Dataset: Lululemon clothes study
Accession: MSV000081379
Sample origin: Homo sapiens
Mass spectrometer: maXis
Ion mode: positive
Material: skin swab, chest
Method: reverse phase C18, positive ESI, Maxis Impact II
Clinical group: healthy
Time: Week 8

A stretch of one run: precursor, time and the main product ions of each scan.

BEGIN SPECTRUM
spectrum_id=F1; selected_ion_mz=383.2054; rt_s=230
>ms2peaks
ion at 383.202, 100; ion at 381.222, 61; ion at 381.184, 53; ion at 99.044, 43; ion at 133.120, 31; ion at 275.165, 27; ion at 309.185, 27; ion at 295.148, 26
ion at 153.085, 25; ion at 278.100, 24
END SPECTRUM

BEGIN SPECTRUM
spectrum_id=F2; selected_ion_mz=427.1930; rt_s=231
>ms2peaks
ion at 427.194, 100; ion at 225.109, 37; ion at 425.222, 25; ion at 425.249, 13; ion at 211.091, 11; ion at 193.122, 10; ion at 226.121, 10; ion at 225.141, 9
ion at 425.194, 9; ion at 425.286, 9
END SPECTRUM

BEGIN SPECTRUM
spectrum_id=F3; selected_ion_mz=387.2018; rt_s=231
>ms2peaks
ion at 387.200, 100; ion at 227.127, 63; ion at 265.072, 39; ion at 337.107, 37; ion at 177.054, 37; ion at 167.068, 36; ion at 309.120, 35; ion at 369.128, 34
ion at 339.119, 30; ion at 357.136, 29
END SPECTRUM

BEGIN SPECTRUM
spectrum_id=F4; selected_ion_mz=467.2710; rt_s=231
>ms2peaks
ion at 467.272, 100; ion at 465.256, 41; ion at 265.140, 37; ion at 139.050, 18; ion at 251.131, 16; ion at 447.236, 15; ion at 450.270, 14; ion at 432.232, 14
ion at 300.037, 14; ion at 451.213, 14
END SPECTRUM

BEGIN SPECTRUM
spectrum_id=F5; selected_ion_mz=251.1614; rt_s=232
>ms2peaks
ion at 251.161, 100; ion at 149.098, 11; ion at 127.109, 10; ion at 193.108, 10; ion at 151.108, 9; ion at 192.127, 8; ion at 230.119, 8; ion at 233.178, 8
ion at 121.069, 8; ion at 167.061, 8
END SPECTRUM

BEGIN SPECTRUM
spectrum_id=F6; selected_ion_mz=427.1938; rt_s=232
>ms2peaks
ion at 427.193, 100; ion at 225.110, 92; ion at 425.216, 59; ion at 209.079, 22; ion at 265.140, 19; ion at 149.096, 16; ion at 125.097, 14; ion at 226.115, 13
ion at 211.096, 13; ion at 170.063, 12
END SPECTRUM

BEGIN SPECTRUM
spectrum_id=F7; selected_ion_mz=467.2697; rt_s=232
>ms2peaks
ion at 467.269, 100; ion at 465.251, 36; ion at 265.139, 29; ion at 251.123, 26; ion at 139.047, 22; ion at 311.156, 16; ion at 307.146, 15; ion at 183.101, 14
ion at 211.136, 14; ion at 267.154, 14
END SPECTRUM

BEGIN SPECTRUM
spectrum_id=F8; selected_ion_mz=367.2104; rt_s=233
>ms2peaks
ion at 367.210, 100; ion at 365.222, 79; ion at 183.099, 58; ion at 365.196, 49; ion at 349.195, 44; ion at 305.167, 41; ion at 263.172, 38; ion at 135.083, 35
ion at 307.185, 35; ion at 139.053, 34
END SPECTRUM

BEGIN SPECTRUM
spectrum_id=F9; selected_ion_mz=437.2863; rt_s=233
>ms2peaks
ion at 437.284, 100; ion at 435.241, 84; ion at 435.270, 70; ion at 172.089, 26; ion at 217.084, 20; ion at 266.145, 20; ion at 139.081, 20; ion at 417.202, 20
ion at 417.253, 18; ion at 323.142, 18
END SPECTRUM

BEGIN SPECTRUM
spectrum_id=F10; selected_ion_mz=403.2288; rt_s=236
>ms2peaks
ion at 243.122, 100; ion at 385.221, 80; ion at 129.057, 40; ion at 203.065, 35; ion at 141.089, 33; ion at 167.071, 32; ion at 296.087, 32; ion at 109.066, 31
ion at 313.214, 31; ion at 153.061, 30
END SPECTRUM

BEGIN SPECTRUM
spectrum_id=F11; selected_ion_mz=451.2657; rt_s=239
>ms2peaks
ion at 451.266, 100; ion at 335.183, 32; ion at 449.257, 26; ion at 159.076, 12; ion at 433.256, 11; ion at 251.126, 9; ion at 263.082, 9; ion at 165.092, 9
ion at 335.142, 8; ion at 351.143, 8
END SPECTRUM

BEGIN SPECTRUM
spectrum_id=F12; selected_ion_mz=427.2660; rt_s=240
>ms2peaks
ion at 427.265, 100; ion at 391.246, 35; ion at 183.100, 30; ion at 409.232, 30; ion at 334.672, 25; ion at 271.173, 22; ion at 425.254, 22; ion at 231.145, 20
ion at 95.041, 20; ion at 109.104, 20
END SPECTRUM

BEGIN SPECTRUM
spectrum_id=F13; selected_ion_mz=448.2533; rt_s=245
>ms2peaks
ion at 413.212, 100; ion at 245.140, 68; ion at 431.205, 56; ion at 431.241, 56; ion at 433.254, 56; ion at 431.694, 53; ion at 261.134, 47; ion at 291.162, 47
ion at 415.232, 47; ion at 264.054, 46
END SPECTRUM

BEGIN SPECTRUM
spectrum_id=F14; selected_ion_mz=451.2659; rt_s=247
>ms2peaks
ion at 451.267, 100; ion at 449.249, 30; ion at 309.166, 15; ion at 414.222, 14; ion at 335.182, 13; ion at 336.180, 13; ion at 141.094, 9; ion at 294.098, 8
ion at 356.984, 8; ion at 165.164, 8
END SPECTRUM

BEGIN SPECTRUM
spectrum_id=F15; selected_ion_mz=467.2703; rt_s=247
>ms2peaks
ion at 467.273, 100; ion at 449.266, 35; ion at 465.254, 25; ion at 465.291, 21; ion at 121.039, 21; ion at 152.065, 14; ion at 388.250, 14; ion at 434.309, 14
ion at 465.196, 14; ion at 183.061, 13
END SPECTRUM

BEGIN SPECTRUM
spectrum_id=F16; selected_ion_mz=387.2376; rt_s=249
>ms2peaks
ion at 387.236, 100; ion at 385.260, 44; ion at 332.227, 41; ion at 371.213, 41; ion at 217.128, 34; ion at 379.704, 32; ion at 169.103, 27; ion at 119.090, 27
ion at 159.124, 27; ion at 230.068, 27
END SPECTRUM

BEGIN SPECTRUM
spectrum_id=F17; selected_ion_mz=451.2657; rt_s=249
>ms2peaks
ion at 451.267, 100; ion at 449.251, 38; ion at 433.246, 23; ion at 449.208, 18; ion at 251.123, 18; ion at 335.182, 17; ion at 265.132, 16; ion at 345.116, 14
ion at 415.246, 13; ion at 433.216, 13
END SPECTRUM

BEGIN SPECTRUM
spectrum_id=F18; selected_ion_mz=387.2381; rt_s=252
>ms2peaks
ion at 387.238, 100; ion at 385.202, 92; ion at 281.077, 54; ion at 270.185, 51; ion at 354.251, 51; ion at 139.053, 49; ion at 285.179, 47; ion at 109.093, 46
ion at 111.084, 46; ion at 342.118, 46
END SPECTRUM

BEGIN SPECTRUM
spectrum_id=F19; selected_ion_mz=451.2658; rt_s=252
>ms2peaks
ion at 451.270, 100; ion at 449.250, 59; ion at 433.255, 27; ion at 213.123, 18; ion at 280.150, 15; ion at 159.097, 12; ion at 233.181, 12; ion at 315.138, 11
ion at 153.125, 11; ion at 348.119, 11
END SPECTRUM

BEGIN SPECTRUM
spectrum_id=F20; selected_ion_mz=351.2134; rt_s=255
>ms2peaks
ion at 351.212, 100; ion at 162.104, 36; ion at 332.212, 35; ion at 311.236, 34; ion at 278.086, 30; ion at 207.130, 29; ion at 279.070, 28; ion at 153.130, 26
ion at 178.094, 26; ion at 335.178, 26
END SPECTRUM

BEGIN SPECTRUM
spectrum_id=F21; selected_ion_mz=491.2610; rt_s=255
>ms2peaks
ion at 491.256, 100; ion at 453.248, 76; ion at 489.248, 59; ion at 473.249, 47; ion at 471.256, 46; ion at 227.130, 42; ion at 251.144, 42; ion at 245.140, 41
ion at 269.097, 38; ion at 473.221, 38
END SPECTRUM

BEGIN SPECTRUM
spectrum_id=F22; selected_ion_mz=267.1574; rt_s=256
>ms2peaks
ion at 267.155, 100; ion at 95.084, 26; ion at 249.144, 18; ion at 223.179, 16; ion at 163.070, 14; ion at 117.075, 13; ion at 233.156, 13; ion at 191.113, 12
ion at 232.117, 12; ion at 193.139, 12
END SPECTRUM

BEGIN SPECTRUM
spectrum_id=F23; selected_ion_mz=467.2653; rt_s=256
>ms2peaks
ion at 251.128, 100; ion at 239.128, 75; ion at 467.260, 69; ion at 249.144, 45; ion at 465.263, 42; ion at 449.268, 27; ion at 465.222, 26; ion at 100.047, 25
ion at 139.049, 23; ion at 193.113, 23
END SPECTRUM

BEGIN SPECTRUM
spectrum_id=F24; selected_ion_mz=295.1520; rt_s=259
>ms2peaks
ion at 295.151, 100; ion at 293.172, 31; ion at 274.172, 22; ion at 266.149, 19; ion at 236.143, 18; ion at 101.023, 16; ion at 219.130, 16; ion at 109.070, 15
ion at 282.812, 15; ion at 101.061, 15
END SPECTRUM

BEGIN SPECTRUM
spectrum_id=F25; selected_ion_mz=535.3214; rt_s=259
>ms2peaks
ion at 535.324, 100; ion at 533.309, 38; ion at 519.333, 17; ion at 533.266, 14; ion at 165.133, 13; ion at 200.103, 13; ion at 223.133, 13; ion at 248.122, 13
ion at 291.155, 11; ion at 101.055, 11
END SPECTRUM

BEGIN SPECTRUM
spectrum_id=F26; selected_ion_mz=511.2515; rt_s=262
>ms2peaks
ion at 511.249, 100; ion at 267.119, 20; ion at 509.300, 19; ion at 509.269, 14; ion at 239.160, 11; ion at 249.106, 9; ion at 323.147, 8; ion at 508.293, 8
ion at 259.213, 8; ion at 121.036, 7
END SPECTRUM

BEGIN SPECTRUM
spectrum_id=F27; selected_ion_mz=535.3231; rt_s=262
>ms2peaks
ion at 535.321, 100; ion at 379.208, 21; ion at 533.300, 20; ion at 325.103, 18; ion at 517.287, 17; ion at 317.244, 13; ion at 441.263, 13; ion at 178.123, 12
ion at 219.136, 12; ion at 320.085, 12
END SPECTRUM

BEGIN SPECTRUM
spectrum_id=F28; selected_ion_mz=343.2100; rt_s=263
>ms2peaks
ion at 343.208, 100; ion at 151.111, 15; ion at 268.171, 14; ion at 323.228, 14; ion at 93.075, 13; ion at 154.100, 13; ion at 199.051, 12; ion at 267.115, 12
ion at 284.167, 12; ion at 86.097, 11
END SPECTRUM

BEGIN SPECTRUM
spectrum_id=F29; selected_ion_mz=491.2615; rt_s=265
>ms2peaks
ion at 491.259, 100; ion at 489.250, 34; ion at 335.184, 32; ion at 489.287, 31; ion at 473.246, 31; ion at 245.140, 30; ion at 471.258, 28; ion at 125.098, 27
ion at 193.119, 24; ion at 205.126, 20
END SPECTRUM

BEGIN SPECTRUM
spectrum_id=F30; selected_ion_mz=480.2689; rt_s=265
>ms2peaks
ion at 235.093, 100; ion at 325.172, 100; ion at 478.249, 94; ion at 478.349, 88; ion at 121.065, 75; ion at 137.070, 75; ion at 199.095, 73; ion at 135.078, 69
ion at 205.123, 69; ion at 474.719, 69
END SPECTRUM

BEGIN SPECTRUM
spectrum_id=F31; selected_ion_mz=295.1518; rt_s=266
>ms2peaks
ion at 295.153, 100; ion at 93.079, 8; ion at 217.016, 8; ion at 259.143, 8; ion at 178.079, 8; ion at 204.118, 8; ion at 233.111, 7; ion at 275.139, 7
ion at 107.050, 7; ion at 169.093, 7
END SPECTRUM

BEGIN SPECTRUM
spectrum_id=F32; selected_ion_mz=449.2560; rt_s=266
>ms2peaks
ion at 447.231, 100; ion at 243.128, 67; ion at 183.100, 63; ion at 251.124, 48; ion at 431.249, 47; ion at 135.117, 45; ion at 433.260, 45; ion at 360.164, 44
ion at 333.203, 43; ion at 349.156, 43
END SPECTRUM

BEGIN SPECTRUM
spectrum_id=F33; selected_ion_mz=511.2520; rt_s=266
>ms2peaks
ion at 511.252, 100; ion at 127.076, 39; ion at 209.156, 26; ion at 321.137, 25; ion at 227.128, 24; ion at 477.267, 24; ion at 147.087, 23; ion at 265.146, 23
ion at 493.285, 23; ion at 495.251, 22
END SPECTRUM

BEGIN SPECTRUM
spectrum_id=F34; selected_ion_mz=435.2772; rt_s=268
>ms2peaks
ion at 433.263, 100; ion at 433.231, 67; ion at 307.161, 42; ion at 228.121, 37; ion at 177.131, 36; ion at 111.084, 35; ion at 225.039, 35; ion at 291.198, 35
ion at 183.096, 34; ion at 196.135, 32
END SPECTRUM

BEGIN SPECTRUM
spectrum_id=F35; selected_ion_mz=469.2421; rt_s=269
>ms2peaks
ion at 469.240, 100; ion at 467.273, 72; ion at 467.232, 54; ion at 195.098, 40; ion at 349.432, 36; ion at 313.133, 31; ion at 410.830, 27; ion at 139.050, 26
ion at 276.280, 26; ion at 97.101, 25
END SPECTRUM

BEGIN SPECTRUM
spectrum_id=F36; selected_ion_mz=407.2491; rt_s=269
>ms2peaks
ion at 407.251, 100; ion at 111.043, 29; ion at 139.050, 28; ion at 183.137, 25; ion at 371.239, 22; ion at 93.072, 20; ion at 137.064, 20; ion at 221.060, 20
ion at 277.125, 19; ion at 370.264, 19
END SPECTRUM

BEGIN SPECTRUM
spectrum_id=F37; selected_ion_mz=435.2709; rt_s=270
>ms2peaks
ion at 435.273, 100; ion at 433.254, 25; ion at 388.180, 10; ion at 253.129, 9; ion at 227.122, 8; ion at 193.122, 6; ion at 219.142, 6; ion at 417.262, 6
ion at 123.129, 6; ion at 433.220, 6
END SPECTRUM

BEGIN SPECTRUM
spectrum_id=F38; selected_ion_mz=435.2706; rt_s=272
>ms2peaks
ion at 435.270, 100; ion at 433.263, 15; ion at 433.228, 9; ion at 123.039, 8; ion at 167.069, 8; ion at 227.070, 7; ion at 99.075, 7; ion at 249.219, 6
ion at 331.669, 6; ion at 380.260, 6
END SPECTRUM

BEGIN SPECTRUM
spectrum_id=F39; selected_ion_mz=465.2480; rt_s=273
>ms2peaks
ion at 465.249, 100; ion at 463.268, 39; ion at 249.114, 28; ion at 449.266, 17; ion at 454.235, 15; ion at 121.103, 15; ion at 133.063, 15; ion at 287.092, 15
ion at 463.220, 15; ion at 323.165, 14
END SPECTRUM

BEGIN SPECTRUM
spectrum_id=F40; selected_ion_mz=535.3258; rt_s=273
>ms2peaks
ion at 535.325, 100; ion at 533.308, 93; ion at 433.261, 44; ion at 193.123, 38; ion at 516.332, 37; ion at 335.180, 32; ion at 431.247, 32; ion at 197.061, 26
ion at 233.057, 26; ion at 153.056, 26
END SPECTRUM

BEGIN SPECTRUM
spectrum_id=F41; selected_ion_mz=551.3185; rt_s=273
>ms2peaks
ion at 551.313, 100; ion at 549.289, 71; ion at 549.366, 61; ion at 335.186, 50; ion at 533.306, 34; ion at 526.999, 33; ion at 107.078, 32; ion at 237.121, 30
ion at 177.052, 30; ion at 179.066, 27
END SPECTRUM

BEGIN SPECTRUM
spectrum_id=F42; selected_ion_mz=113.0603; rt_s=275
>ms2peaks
ion at 113.060, 100; ion at 112.966, 26; ion at 113.083, 24
END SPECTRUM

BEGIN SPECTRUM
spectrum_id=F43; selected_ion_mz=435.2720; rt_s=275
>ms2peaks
ion at 435.271, 100; ion at 433.222, 47; ion at 245.141, 27; ion at 240.237, 22; ion at 433.258, 22; ion at 311.187, 19; ion at 189.116, 17; ion at 148.066, 16
ion at 156.121, 15; ion at 263.156, 15
END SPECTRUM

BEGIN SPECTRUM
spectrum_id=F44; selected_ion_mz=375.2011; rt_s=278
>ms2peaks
ion at 113.059, 100; ion at 217.136, 46; ion at 183.092, 32; ion at 136.102, 30; ion at 140.116, 30; ion at 322.705, 29; ion at 111.067, 28; ion at 270.243, 27
ion at 111.042, 26; ion at 135.117, 25
END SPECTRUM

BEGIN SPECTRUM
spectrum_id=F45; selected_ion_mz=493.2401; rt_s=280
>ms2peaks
ion at 493.242, 100; ion at 305.136, 12; ion at 249.111, 11; ion at 143.105, 6; ion at 473.269, 5; ion at 491.277, 4; ion at 285.085, 4; ion at 245.153, 4
ion at 267.118, 4; ion at 491.304, 4
END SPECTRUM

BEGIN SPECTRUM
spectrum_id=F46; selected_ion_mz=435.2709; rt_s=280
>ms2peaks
ion at 435.271, 100; ion at 231.126, 11; ion at 335.178, 11; ion at 433.270, 10; ion at 417.270, 10; ion at 227.127, 9; ion at 319.185, 8; ion at 162.100, 8
ion at 415.239, 8; ion at 156.111, 8
END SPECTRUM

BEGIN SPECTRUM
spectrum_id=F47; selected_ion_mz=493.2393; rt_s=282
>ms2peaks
ion at 493.242, 100; ion at 459.303, 70; ion at 491.266, 47; ion at 475.262, 45; ion at 167.069, 45; ion at 415.230, 35; ion at 447.246, 33; ion at 159.069, 32
ion at 170.107, 32; ion at 227.130, 32
END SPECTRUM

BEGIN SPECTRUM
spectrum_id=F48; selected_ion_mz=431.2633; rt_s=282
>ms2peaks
ion at 415.229, 100; ion at 189.113, 88; ion at 245.140, 87; ion at 165.093, 62; ion at 227.126, 62; ion at 171.089, 60; ion at 233.160, 60; ion at 175.163, 57
ion at 176.061, 57; ion at 224.099, 57
END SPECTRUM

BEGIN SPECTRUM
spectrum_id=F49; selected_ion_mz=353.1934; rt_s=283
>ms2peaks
ion at 353.193, 100; ion at 107.087, 52; ion at 334.239, 42; ion at 351.210, 38; ion at 167.105, 36; ion at 245.114, 27; ion at 335.241, 27; ion at 175.094, 26
ion at 307.164, 26; ion at 177.094, 24
END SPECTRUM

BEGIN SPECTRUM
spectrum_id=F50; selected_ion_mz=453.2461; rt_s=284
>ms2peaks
ion at 453.248, 100; ion at 249.227, 19; ion at 451.316, 19; ion at 290.198, 17; ion at 451.362, 16; ion at 297.198, 15; ion at 451.270, 15; ion at 247.148, 14
ion at 380.213, 14; ion at 437.233, 14
END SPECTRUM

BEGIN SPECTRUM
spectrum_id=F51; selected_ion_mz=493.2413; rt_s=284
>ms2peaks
ion at 493.244, 100; ion at 143.081, 12; ion at 245.135, 10; ion at 491.260, 10; ion at 135.089, 9; ion at 286.135, 9; ion at 139.121, 8; ion at 439.276, 8
ion at 111.078, 8; ion at 151.113, 8
END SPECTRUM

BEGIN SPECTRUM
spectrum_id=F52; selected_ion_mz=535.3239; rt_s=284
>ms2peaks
ion at 535.319, 100; ion at 533.306, 50; ion at 305.133, 32; ion at 335.181, 28; ion at 293.171, 25; ion at 518.325, 25; ion at 477.278, 24; ion at 218.083, 23
ion at 269.173, 22; ion at 461.244, 20
END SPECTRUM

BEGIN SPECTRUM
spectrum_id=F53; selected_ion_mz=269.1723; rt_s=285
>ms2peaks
ion at 269.174, 100; ion at 251.200, 51; ion at 179.148, 47; ion at 177.118, 41; ion at 183.069, 41; ion at 125.101, 39; ion at 233.153, 38; ion at 125.030, 37
ion at 136.063, 37; ion at 139.112, 37
END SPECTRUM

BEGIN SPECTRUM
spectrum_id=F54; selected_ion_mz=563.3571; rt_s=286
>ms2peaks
ion at 563.357, 100; ion at 561.327, 77; ion at 546.337, 53; ion at 169.121, 50; ion at 371.249, 47; ion at 227.128, 44; ion at 99.085, 39; ion at 529.297, 39
ion at 143.114, 38; ion at 113.064, 36
END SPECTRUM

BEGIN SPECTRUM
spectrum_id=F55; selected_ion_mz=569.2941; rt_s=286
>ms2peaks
ion at 569.293, 100; ion at 566.373, 60; ion at 567.307, 42; ion at 189.128, 27; ion at 553.285, 26; ion at 251.118, 25; ion at 265.143, 25; ion at 81.033, 19
ion at 176.123, 18; ion at 187.147, 17
END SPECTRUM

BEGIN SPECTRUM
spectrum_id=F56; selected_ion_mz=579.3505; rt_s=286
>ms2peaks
ion at 579.351, 100; ion at 577.325, 84; ion at 577.365, 74; ion at 577.258, 38; ion at 451.326, 33; ion at 463.266, 30; ion at 359.231, 28; ion at 229.108, 26
ion at 103.027, 26; ion at 333.230, 25
END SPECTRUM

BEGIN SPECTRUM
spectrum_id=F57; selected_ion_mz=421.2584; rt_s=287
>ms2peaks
ion at 421.259, 100; ion at 419.250, 44; ion at 419.224, 32; ion at 274.179, 31; ion at 220.104, 27; ion at 343.254, 26; ion at 221.152, 26; ion at 334.102, 26
ion at 275.136, 25; ion at 387.235, 25
END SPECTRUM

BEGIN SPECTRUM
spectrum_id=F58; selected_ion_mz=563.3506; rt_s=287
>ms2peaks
ion at 563.351, 100; ion at 561.349, 86; ion at 561.297, 50; ion at 325.174, 43; ion at 547.361, 35; ion at 384.176, 29; ion at 371.207, 29; ion at 418.735, 28
ion at 189.141, 27; ion at 330.235, 26
END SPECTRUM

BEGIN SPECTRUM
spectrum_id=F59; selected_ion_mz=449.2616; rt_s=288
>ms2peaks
ion at 449.260, 100; ion at 391.252, 39; ion at 121.042, 31; ion at 139.048, 30; ion at 175.109, 28; ion at 284.127, 28; ion at 297.265, 27; ion at 173.130, 26
ion at 447.271, 25; ion at 111.050, 24
END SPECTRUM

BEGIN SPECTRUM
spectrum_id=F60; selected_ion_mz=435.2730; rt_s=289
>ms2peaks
ion at 433.255, 100; ion at 435.279, 80; ion at 433.205, 24; ion at 381.219, 23; ion at 181.089, 22; ion at 288.149, 22; ion at 109.103, 21; ion at 181.049, 20
ion at 163.118, 19; ion at 255.240, 19
END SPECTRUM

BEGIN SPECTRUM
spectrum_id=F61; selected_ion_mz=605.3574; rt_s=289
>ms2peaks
ion at 316.285, 100; ion at 603.339, 54; ion at 603.380, 47; ion at 603.303, 45; ion at 382.199, 40; ion at 585.361, 40; ion at 235.076, 36; ion at 273.177, 35
ion at 527.308, 33; ion at 538.341, 33
END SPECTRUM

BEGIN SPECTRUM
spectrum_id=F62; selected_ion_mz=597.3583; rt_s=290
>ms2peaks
ion at 597.358, 100; ion at 353.207, 26; ion at 595.343, 26; ion at 406.226, 22; ion at 409.252, 20; ion at 595.383, 20; ion at 368.652, 17; ion at 556.338, 16
ion at 211.127, 15; ion at 317.298, 15
END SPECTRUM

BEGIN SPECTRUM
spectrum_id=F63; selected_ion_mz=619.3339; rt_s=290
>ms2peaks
ion at 617.369, 100; ion at 189.113, 83; ion at 617.330, 68; ion at 227.128, 58; ion at 413.213, 41; ion at 109.100, 39; ion at 195.142, 39; ion at 228.125, 39
ion at 586.285, 39; ion at 307.137, 38
END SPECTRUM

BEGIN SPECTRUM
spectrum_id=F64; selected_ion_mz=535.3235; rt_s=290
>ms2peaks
ion at 535.325, 100; ion at 533.305, 56; ion at 373.223, 39; ion at 333.170, 33; ion at 471.296, 27; ion at 517.322, 23; ion at 393.221, 22; ion at 515.316, 22
ion at 226.107, 22; ion at 154.122, 21
END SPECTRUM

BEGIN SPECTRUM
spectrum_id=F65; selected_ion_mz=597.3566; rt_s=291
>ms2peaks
ion at 597.357, 100; ion at 595.342, 96; ion at 409.183, 52; ion at 307.153, 47; ion at 133.085, 41; ion at 407.247, 39; ion at 211.092, 37; ion at 353.236, 36
ion at 213.128, 34; ion at 587.361, 31
END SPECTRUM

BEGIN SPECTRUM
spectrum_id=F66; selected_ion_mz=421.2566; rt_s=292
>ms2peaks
ion at 421.259, 100; ion at 419.267, 33; ion at 147.086, 26; ion at 419.237, 26; ion at 404.180, 24; ion at 419.200, 24; ion at 374.741, 23; ion at 111.048, 23
ion at 185.113, 22; ion at 133.062, 21
END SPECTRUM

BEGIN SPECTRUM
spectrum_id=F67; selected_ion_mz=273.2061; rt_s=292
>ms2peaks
ion at 117.055, 100; ion at 273.203, 64; ion at 254.248, 51; ion at 125.101, 17; ion at 255.258, 15; ion at 117.999, 9; ion at 123.118, 9; ion at 224.238, 8
ion at 255.230, 8; ion at 88.026, 8
END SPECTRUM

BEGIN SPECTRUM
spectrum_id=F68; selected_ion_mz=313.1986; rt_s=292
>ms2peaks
ion at 313.202, 100; ion at 263.058, 41; ion at 297.154, 36; ion at 198.144, 33; ion at 224.081, 25; ion at 97.097, 23; ion at 147.116, 23; ion at 123.043, 22
ion at 277.208, 22; ion at 156.061, 21
END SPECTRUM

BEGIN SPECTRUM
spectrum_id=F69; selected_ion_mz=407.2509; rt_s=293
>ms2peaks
ion at 407.251, 100; ion at 389.241, 27; ion at 121.040, 26; ion at 390.244, 22; ion at 223.155, 16; ion at 382.172, 12; ion at 387.183, 12; ion at 391.248, 12
ion at 123.118, 11; ion at 325.200, 11
END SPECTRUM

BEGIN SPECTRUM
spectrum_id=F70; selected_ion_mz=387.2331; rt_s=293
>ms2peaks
ion at 387.237, 100; ion at 183.139, 46; ion at 245.147, 33; ion at 143.104, 32; ion at 250.130, 31; ion at 174.154, 30; ion at 161.084, 29; ion at 163.148, 29
ion at 346.289, 29; ion at 352.139, 29
END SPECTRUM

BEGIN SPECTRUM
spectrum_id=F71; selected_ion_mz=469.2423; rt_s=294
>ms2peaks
ion at 469.240, 100; ion at 225.109, 20; ion at 467.259, 20; ion at 211.093, 12; ion at 167.108, 12; ion at 198.074, 12; ion at 169.090, 11; ion at 227.132, 11
ion at 247.129, 11; ion at 346.174, 10
END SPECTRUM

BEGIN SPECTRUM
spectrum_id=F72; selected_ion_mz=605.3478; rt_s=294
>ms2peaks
ion at 603.380, 100; ion at 351.212, 68; ion at 245.138, 48; ion at 587.335, 45; ion at 277.138, 44; ion at 229.148, 42; ion at 402.229, 42; ion at 399.240, 36
ion at 348.119, 35; ion at 569.299, 35
END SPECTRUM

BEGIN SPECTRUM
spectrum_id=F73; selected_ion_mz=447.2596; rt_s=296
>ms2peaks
ion at 297.134, 100; ion at 231.117, 63; ion at 133.064, 62; ion at 171.093, 47; ion at 175.096, 39; ion at 245.140, 36; ion at 298.135, 34; ion at 319.149, 33
ion at 427.304, 33; ion at 139.036, 32
END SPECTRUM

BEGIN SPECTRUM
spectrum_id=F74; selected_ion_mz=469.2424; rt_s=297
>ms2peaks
ion at 469.240, 100; ion at 467.262, 27; ion at 195.108, 24; ion at 431.215, 19; ion at 244.214, 17; ion at 432.258, 17; ion at 248.110, 16; ion at 397.693, 16
ion at 467.226, 16; ion at 190.118, 15
END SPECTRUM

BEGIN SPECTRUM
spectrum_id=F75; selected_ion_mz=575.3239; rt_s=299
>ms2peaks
ion at 575.320, 100; ion at 573.314, 81; ion at 537.348, 77; ion at 245.145, 74; ion at 335.184, 57; ion at 555.354, 54; ion at 187.097, 52; ion at 274.185, 52
ion at 453.742, 52; ion at 461.266, 51
END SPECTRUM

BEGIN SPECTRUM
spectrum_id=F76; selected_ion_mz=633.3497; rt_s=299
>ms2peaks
ion at 633.353, 100; ion at 227.127, 70; ion at 415.230, 62; ion at 427.230, 51; ion at 445.239, 51; ion at 419.239, 46; ion at 569.335, 43; ion at 399.233, 40
ion at 631.342, 38; ion at 631.382, 37
END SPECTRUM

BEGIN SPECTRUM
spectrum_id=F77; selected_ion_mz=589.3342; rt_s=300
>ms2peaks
ion at 589.326, 100; ion at 587.360, 52; ion at 227.128, 49; ion at 555.344, 34; ion at 575.300, 34; ion at 295.182, 32; ion at 587.322, 32; ion at 193.130, 31
ion at 172.107, 30; ion at 196.139, 29
END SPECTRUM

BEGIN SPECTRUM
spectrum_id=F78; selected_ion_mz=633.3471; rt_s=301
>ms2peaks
ion at 631.344, 100; ion at 613.370, 71; ion at 445.239, 67; ion at 227.128, 63; ion at 127.073, 60; ion at 631.449, 54; ion at 212.090, 50; ion at 271.091, 48
ion at 287.169, 48; ion at 370.195, 48
END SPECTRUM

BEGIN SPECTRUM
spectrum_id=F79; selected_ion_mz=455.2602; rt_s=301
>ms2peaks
ion at 455.262, 100; ion at 239.128, 20; ion at 219.175, 17; ion at 295.151, 17; ion at 125.095, 15; ion at 159.069, 15; ion at 294.164, 15; ion at 223.137, 14
ion at 235.042, 14; ion at 109.063, 14
END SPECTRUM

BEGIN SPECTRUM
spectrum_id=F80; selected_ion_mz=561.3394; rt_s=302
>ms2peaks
ion at 561.340, 100; ion at 143.131, 27; ion at 372.274, 25; ion at 357.180, 24; ion at 541.292, 24; ion at 295.675, 22; ion at 473.268, 22; ion at 109.063, 22
ion at 523.283, 22; ion at 165.127, 21
END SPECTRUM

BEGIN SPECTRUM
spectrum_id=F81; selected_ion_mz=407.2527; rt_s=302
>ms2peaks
ion at 407.252, 100; ion at 121.042, 45; ion at 389.242, 40; ion at 405.224, 35; ion at 125.095, 28; ion at 361.234, 21; ion at 387.258, 21; ion at 99.043, 20
ion at 118.049, 20; ion at 214.110, 20
END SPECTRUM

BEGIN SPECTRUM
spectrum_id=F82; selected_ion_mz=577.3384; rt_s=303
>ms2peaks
ion at 577.334, 100; ion at 575.311, 65; ion at 435.235, 53; ion at 163.110, 52; ion at 575.360, 46; ion at 319.183, 42; ion at 574.300, 42; ion at 223.110, 39
ion at 193.087, 36; ion at 293.181, 35
END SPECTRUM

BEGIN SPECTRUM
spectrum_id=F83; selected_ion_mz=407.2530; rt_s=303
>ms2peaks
ion at 407.252, 100; ion at 121.039, 16; ion at 389.240, 15; ion at 405.179, 9; ion at 227.162, 7; ion at 95.086, 7; ion at 139.111, 7; ion at 184.073, 7
ion at 390.248, 7; ion at 99.045, 7
END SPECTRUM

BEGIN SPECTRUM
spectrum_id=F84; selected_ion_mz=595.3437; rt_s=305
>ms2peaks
ion at 595.344, 100; ion at 593.330, 62; ion at 351.217, 28; ion at 279.154, 20; ion at 217.110, 19; ion at 269.137, 17; ion at 577.328, 17; ion at 141.089, 17
ion at 211.133, 17; ion at 267.141, 16
END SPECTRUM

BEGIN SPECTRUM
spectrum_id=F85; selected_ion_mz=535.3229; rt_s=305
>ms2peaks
ion at 535.329, 100; ion at 533.320, 41; ion at 533.226, 27; ion at 353.134, 25; ion at 184.070, 25; ion at 281.157, 24; ion at 95.102, 22; ion at 297.205, 21
ion at 111.080, 21; ion at 125.093, 21
END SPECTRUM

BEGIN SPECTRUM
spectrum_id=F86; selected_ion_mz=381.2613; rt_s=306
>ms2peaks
ion at 381.262, 100; ion at 345.171, 18; ion at 364.177, 15; ion at 379.208, 14; ion at 315.226, 14; ion at 145.105, 13; ion at 364.254, 13; ion at 327.240, 12
ion at 363.171, 12; ion at 121.102, 11
END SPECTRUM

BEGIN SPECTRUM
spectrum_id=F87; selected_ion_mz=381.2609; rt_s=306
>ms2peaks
ion at 381.261, 100; ion at 379.242, 33; ion at 379.206, 17; ion at 102.053, 12; ion at 115.105, 12; ion at 253.173, 12; ion at 352.667, 12; ion at 365.207, 12
ion at 269.062, 11; ion at 213.145, 10
END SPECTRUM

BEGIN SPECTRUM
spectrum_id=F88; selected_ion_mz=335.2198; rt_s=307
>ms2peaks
ion at 335.219, 100; ion at 333.198, 49; ion at 241.151, 31; ion at 255.219, 31; ion at 162.099, 28; ion at 248.113, 28; ion at 288.169, 28; ion at 248.232, 27
ion at 316.107, 27; ion at 291.172, 26
END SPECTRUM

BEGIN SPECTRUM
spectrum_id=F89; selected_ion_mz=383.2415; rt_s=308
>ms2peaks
ion at 383.239, 100; ion at 381.260, 77; ion at 85.083, 12; ion at 133.103, 10; ion at 161.099, 10; ion at 281.237, 10; ion at 288.152, 10; ion at 238.108, 9
ion at 203.097, 9; ion at 165.087, 9
END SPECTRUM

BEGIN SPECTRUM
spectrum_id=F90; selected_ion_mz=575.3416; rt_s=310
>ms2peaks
ion at 245.139, 100; ion at 557.332, 89; ion at 227.128, 82; ion at 573.335, 79; ion at 125.097, 64; ion at 189.112, 56; ion at 269.143, 53; ion at 307.212, 45
ion at 573.305, 45; ion at 139.052, 43
END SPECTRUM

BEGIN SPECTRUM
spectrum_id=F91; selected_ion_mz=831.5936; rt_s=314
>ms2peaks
ion at 371.326, 100; ion at 268.262, 88; ion at 269.269, 30; ion at 372.330, 23; ion at 393.308, 13; ion at 270.270, 11; ion at 293.181, 10; ion at 268.709, 9
ion at 349.201, 8; ion at 828.053, 8
END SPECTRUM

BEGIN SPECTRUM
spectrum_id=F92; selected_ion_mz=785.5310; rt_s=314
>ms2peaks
ion at 268.265, 100; ion at 371.327, 38; ion at 269.269, 15; ion at 371.277, 13; ion at 372.307, 10; ion at 368.687, 9; ion at 239.093, 8; ion at 508.277, 8
ion at 327.200, 8; ion at 372.363, 8
END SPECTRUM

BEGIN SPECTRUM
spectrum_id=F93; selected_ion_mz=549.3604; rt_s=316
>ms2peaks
ion at 549.365, 100; ion at 547.357, 64; ion at 547.242, 33; ion at 547.270, 33; ion at 401.721, 30; ion at 459.290, 30; ion at 110.072, 29; ion at 245.140, 29
ion at 370.236, 29; ion at 383.180, 29
END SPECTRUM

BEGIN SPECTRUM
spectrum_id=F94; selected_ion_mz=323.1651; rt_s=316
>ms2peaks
ion at 323.164, 100; ion at 176.081, 43; ion at 151.077, 31; ion at 185.100, 26; ion at 231.169, 25; ion at 161.060, 21; ion at 147.081, 17; ion at 173.113, 16
ion at 321.167, 16; ion at 133.101, 15
END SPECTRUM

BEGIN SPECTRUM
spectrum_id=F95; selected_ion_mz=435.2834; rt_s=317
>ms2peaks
ion at 435.282, 100; ion at 121.038, 39; ion at 291.158, 33; ion at 417.275, 27; ion at 314.127, 26; ion at 201.095, 25; ion at 401.167, 25; ion at 278.216, 24
ion at 282.143, 23; ion at 124.116, 23
END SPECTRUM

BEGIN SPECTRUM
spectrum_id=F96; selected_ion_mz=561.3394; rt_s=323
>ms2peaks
ion at 337.103, 100; ion at 561.337, 56; ion at 541.304, 47; ion at 227.120, 44; ion at 245.138, 44; ion at 511.208, 44; ion at 447.273, 42; ion at 559.324, 42
ion at 345.207, 39; ion at 505.358, 39
END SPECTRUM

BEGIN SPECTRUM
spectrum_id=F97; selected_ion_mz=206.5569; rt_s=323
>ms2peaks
ion at 105.034, 100; ion at 197.009, 49; ion at 179.001, 31; ion at 160.993, 23; ion at 106.034, 22; ion at 200.986, 18; ion at 204.052, 18; ion at 195.053, 17
ion at 182.012, 16; ion at 109.101, 13
END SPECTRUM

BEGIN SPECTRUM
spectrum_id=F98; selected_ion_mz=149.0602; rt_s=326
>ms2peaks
ion at 149.060, 100; ion at 105.033, 23
END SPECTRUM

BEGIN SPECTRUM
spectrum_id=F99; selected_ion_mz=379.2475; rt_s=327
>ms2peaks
ion at 379.251, 100; ion at 341.128, 86; ion at 377.226, 55; ion at 163.072, 46; ion at 359.152, 41; ion at 151.065, 38; ion at 309.150, 37; ion at 95.086, 36
ion at 206.086, 36; ion at 125.057, 34
END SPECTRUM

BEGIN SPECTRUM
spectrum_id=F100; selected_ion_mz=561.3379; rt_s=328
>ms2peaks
ion at 561.339, 100; ion at 559.318, 81; ion at 209.113, 57; ion at 177.133, 53; ion at 165.093, 46; ion at 518.787, 46; ion at 413.268, 44; ion at 277.155, 41
ion at 382.250, 41; ion at 207.102, 39
END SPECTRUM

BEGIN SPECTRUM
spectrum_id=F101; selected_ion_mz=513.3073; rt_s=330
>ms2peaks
ion at 513.300, 100; ion at 467.268, 48; ion at 511.264, 35; ion at 211.092, 33; ion at 359.169, 31; ion at 311.158, 26; ion at 468.263, 26; ion at 497.363, 24
ion at 131.080, 23; ion at 125.061, 23
END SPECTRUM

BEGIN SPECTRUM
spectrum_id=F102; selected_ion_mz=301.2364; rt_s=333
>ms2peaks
ion at 117.054, 100; ion at 301.237, 78; ion at 223.116, 26; ion at 118.061, 25; ion at 105.039, 23; ion at 209.191, 21; ion at 253.192, 21; ion at 120.065, 20
ion at 247.197, 20; ion at 268.977, 19
END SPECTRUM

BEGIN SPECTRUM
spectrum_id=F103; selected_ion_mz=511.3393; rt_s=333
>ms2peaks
ion at 511.336, 100; ion at 467.263, 29; ion at 493.360, 20; ion at 509.344, 20; ion at 369.161, 18; ion at 229.111, 18; ion at 126.101, 17; ion at 367.227, 17
ion at 509.266, 17; ion at 133.099, 17
END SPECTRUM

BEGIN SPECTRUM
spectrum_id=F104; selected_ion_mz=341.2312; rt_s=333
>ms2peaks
ion at 341.232, 100; ion at 105.068, 36; ion at 219.220, 30; ion at 167.076, 22; ion at 216.107, 22; ion at 269.159, 19; ion at 247.085, 19; ion at 169.085, 18
ion at 339.254, 18; ion at 263.214, 17
END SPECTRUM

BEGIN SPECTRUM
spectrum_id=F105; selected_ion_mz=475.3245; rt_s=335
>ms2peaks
ion at 475.324, 100; ion at 471.950, 22; ion at 307.195, 18; ion at 185.128, 18; ion at 117.095, 15; ion at 107.084, 14; ion at 155.083, 14; ion at 255.004, 14
ion at 473.729, 14; ion at 236.134, 14
END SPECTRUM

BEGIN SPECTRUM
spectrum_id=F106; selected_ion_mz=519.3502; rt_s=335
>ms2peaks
ion at 519.348, 100; ion at 517.299, 19; ion at 184.073, 14; ion at 188.096, 12; ion at 155.105, 11; ion at 135.112, 11; ion at 366.693, 10; ion at 338.686, 10
ion at 262.181, 10; ion at 137.064, 9
END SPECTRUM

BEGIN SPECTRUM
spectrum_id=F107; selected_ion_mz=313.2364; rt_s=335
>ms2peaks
ion at 313.234, 100; ion at 279.235, 26; ion at 243.035, 17; ion at 241.074, 16; ion at 237.080, 15; ion at 268.262, 15; ion at 119.086, 15; ion at 117.054, 14
ion at 189.105, 14; ion at 253.138, 14
END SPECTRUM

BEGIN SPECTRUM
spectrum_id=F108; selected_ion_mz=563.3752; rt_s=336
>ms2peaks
ion at 561.344, 100; ion at 563.372, 68; ion at 561.308, 48; ion at 165.091, 35; ion at 303.189, 27; ion at 525.319, 25; ion at 478.714, 23; ion at 125.104, 21
ion at 503.296, 21; ion at 213.210, 20
END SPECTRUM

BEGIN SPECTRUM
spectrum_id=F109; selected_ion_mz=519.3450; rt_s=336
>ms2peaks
ion at 519.346, 100; ion at 184.074, 39; ion at 517.312, 23; ion at 517.379, 22; ion at 279.154, 22; ion at 498.516, 21; ion at 287.207, 18; ion at 289.222, 18
ion at 95.088, 17; ion at 327.215, 17
END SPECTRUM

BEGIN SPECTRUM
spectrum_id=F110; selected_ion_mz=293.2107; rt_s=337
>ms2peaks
ion at 151.110, 100; ion at 165.126, 60; ion at 235.138, 56; ion at 89.062, 55; ion at 275.179, 55; ion at 95.081, 49; ion at 271.150, 45; ion at 137.062, 44
ion at 138.094, 44; ion at 151.160, 44
END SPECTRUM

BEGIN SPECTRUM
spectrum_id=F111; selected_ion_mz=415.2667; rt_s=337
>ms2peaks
ion at 415.267, 100; ion at 227.052, 14; ion at 391.672, 14; ion at 323.258, 12; ion at 398.282, 12; ion at 201.031, 12; ion at 404.238, 12; ion at 360.300, 11
ion at 137.921, 11; ion at 149.125, 11
END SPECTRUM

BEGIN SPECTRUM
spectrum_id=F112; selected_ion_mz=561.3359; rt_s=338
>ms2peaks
ion at 561.333, 100; ion at 559.324, 47; ion at 333.197, 36; ion at 109.064, 31; ion at 291.170, 31; ion at 419.234, 31; ion at 540.738, 31; ion at 113.066, 30
ion at 228.127, 30; ion at 403.237, 30
END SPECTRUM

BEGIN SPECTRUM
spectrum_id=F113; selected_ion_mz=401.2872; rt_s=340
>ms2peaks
ion at 401.287, 100; ion at 399.243, 33; ion at 241.142, 21; ion at 331.237, 20; ion at 155.110, 20; ion at 245.151, 20; ion at 202.117, 19; ion at 388.729, 19
ion at 381.180, 19; ion at 385.293, 19
END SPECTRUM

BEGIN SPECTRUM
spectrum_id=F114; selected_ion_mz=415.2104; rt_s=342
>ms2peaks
ion at 133.065, 100; ion at 281.140, 76; ion at 288.126, 42; ion at 229.159, 34; ion at 397.156, 30; ion at 319.192, 30; ion at 188.113, 29; ion at 248.157, 29
ion at 115.118, 28; ion at 105.066, 27
END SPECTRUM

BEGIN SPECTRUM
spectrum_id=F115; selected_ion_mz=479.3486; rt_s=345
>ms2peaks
ion at 296.294, 100; ion at 479.352, 42; ion at 297.298, 38; ion at 441.243, 14; ion at 477.291, 12; ion at 223.093, 9; ion at 229.166, 9; ion at 169.096, 9
ion at 171.116, 8; ion at 440.152, 8
END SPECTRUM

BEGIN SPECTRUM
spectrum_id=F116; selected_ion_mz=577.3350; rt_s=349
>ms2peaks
ion at 577.328, 100; ion at 361.195, 32; ion at 387.215, 29; ion at 575.298, 25; ion at 575.358, 25; ion at 271.094, 22; ion at 327.232, 21; ion at 359.178, 21
ion at 371.229, 21; ion at 202.122, 20
END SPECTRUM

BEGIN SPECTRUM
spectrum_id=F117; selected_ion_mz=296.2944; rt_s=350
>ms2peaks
ion at 296.296, 100; ion at 149.122, 31; ion at 181.122, 30; ion at 125.099, 29; ion at 231.211, 29; ion at 280.252, 28; ion at 279.260, 25; ion at 115.069, 22
ion at 137.133, 21; ion at 189.127, 21
END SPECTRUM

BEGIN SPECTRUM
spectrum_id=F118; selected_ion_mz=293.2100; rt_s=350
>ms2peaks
ion at 293.207, 100; ion at 275.202, 35; ion at 151.088, 26; ion at 85.069, 26; ion at 136.098, 25; ion at 193.124, 23; ion at 203.088, 22; ion at 210.130, 20
ion at 277.246, 20; ion at 105.070, 19
END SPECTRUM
